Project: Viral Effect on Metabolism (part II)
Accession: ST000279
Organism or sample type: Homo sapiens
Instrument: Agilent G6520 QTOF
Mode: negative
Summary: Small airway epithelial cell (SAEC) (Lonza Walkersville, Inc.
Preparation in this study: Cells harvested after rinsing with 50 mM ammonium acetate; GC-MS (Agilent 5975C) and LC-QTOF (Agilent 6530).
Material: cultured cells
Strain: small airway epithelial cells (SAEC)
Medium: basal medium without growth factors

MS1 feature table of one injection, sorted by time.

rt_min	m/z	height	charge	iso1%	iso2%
17.18	188.939	1.7e3	-	-	-
17.18	192.904	1.3e3	-	-	-
17.18	261.126	9.8e2	-	-	-
17.20	365.239	1.5e3	-	-	-
17.21	285.045	3.0e3	-	-	-
17.21	409.279	1.3e3	-	-	-
17.23	463.282	1.8e3	-	-	-
17.23	261.072	1.3e3	-	-	-
17.25	474.285	1.2e3	-	-	-
17.25	180.998	1.1e3	-	-	-
17.25	229.046	1.1e3	-	-	-
17.25	269.040	9.7e2	-	-	-
17.26	461.289	2.0e3	-	-	-
17.26	174.059	1.9e3	-	-	-
17.26	291.100	1.0e3	-	-	-
17.28	489.278	2.1e3	-	-	-
17.28	431.275	1.0e3	-	-	-
17.30	463.288	1.8e3	-	-	-
17.30	448.271	1.5e3	-	-	-
17.31	418.252	9.7e2	-	-	-
17.33	375.177	1.1e3	-	-	-
17.35	303.083	1.6e3	-	-	-
17.35	445.288	1.0e3	-	-	-
17.36	610.350	9.9e2	-	-	-
17.38	582.369	2.4e3	-	-	-
17.38	202.054	1.5e3	-	-	-
17.38	196.999	1.2e3	-	-	-
17.40	445.279	1.2e3	-	-	-
17.40	257.925	9.8e2	-	-	-
17.41	365.231	1.8e3	-	-	-
17.41	477.323	1.1e3	-	-	-
17.41	237.093	9.7e2	-	-	-
17.43	591.335	1.4e3	-	-	-
17.43	419.272	1.2e3	-	-	-
17.43	325.022	1.0e3	-	-	-
17.45	286.071	1.5e3	-	-	-
17.45	253.070	1.2e3	-	-	-
17.46	375.181	1.0e3	-	-	-
17.48	326.059	1.5e3	-	-	-
17.48	234.923	1.1e3	-	-	-
17.50	132.996	1.4e3	-	-	-
17.50	474.287	1.1e3	-	-	-
17.50	176.981	1.0e3	-	-	-
17.50	262.073	9.7e2	-	-	-
17.51	156.950	1.8e3	-	-	-
17.53	196.995	1.6e3	-	-	-
17.53	114.926	1.2e3	-	-	-
17.55	304.168	1.2e3	-	-	-
17.56	347.212	1.4e3	-	-	-
17.56	430.246	1.0e3	-	-	-
17.60	477.328	1.2e3	-	-	-
17.60	474.280	1.1e3	-	-	-
17.60	409.282	1.0e3	-	-	-
17.61	487.275	1.7e3	-	-	-
17.61	237.090	1.2e3	-	-	-
17.63	247.052	3.0e3	-	-	-
17.63	473.282	2.9e3	-	-	-
17.63	235.180	1.3e3	-	-	-
17.63	514.298	9.7e2	-	-	-
17.65	255.025	1.2e3	-	-	-
17.66	297.204	1.3e3	-	-	-
17.66	563.356	1.0e3	-	-	-
17.68	205.052	1.1e3	-	-	-
17.70	450.309	1.7e3	-	-	-
17.70	432.266	1.6e3	-	-	-
17.70	297.202	1.4e3	-	-	-
17.71	275.105	1.3e3	-	-	-
17.71	291.215	1.1e3	-	-	-
17.76	219.019	1.9e3	-	-	-
17.76	301.013	1.4e3	-	-	-
17.76	234.994	1.4e3	-	-	-
17.76	271.080	9.9e2	-	-	-
17.78	134.036	1.4e3	-	-	-
17.78	294.993	1.3e3	-	-	-
17.78	271.019	1.2e3	-	-	-
17.80	111.009	2.7e3	-	-	-
17.80	196.036	1.8e3	-	-	-
17.80	248.031	1.5e3	-	-	-
17.80	294.988	1.1e3	-	-	-
17.80	129.022	1.0e3	-	-	-
17.81	116.068	1.6e3	-	-	-
17.81	188.935	1.5e3	-	-	-
17.81	391.247	1.4e3	-	-	-
17.81	212.998	1.3e3	-	-	-
17.81	199.043	1.1e3	-	-	-
17.85	423.277	1.7e3	1	39	-
17.85	204.034	1.6e3	-	-	-
17.85	417.270	1.3e3	-	-	-
17.88	448.270	1.6e3	-	-	-
17.88	780.027	1.5e3	-	-	-
17.88	620.019	1.4e3	1	30	-
17.88	764.049	9.7e2	-	-	-
17.90	253.217	2.2e3	-	-	-
17.90	281.248	2.0e3	-	-	-
17.90	227.201	2.0e3	-	-	-
17.90	583.345	1.3e3	-	-	-
17.90	325.186	1.2e3	-	-	-
17.90	968.996	1.1e3	-	-	-
17.90	807.990	1.0e3	-	-	-
17.91	391.251	1.6e3	-	-	-
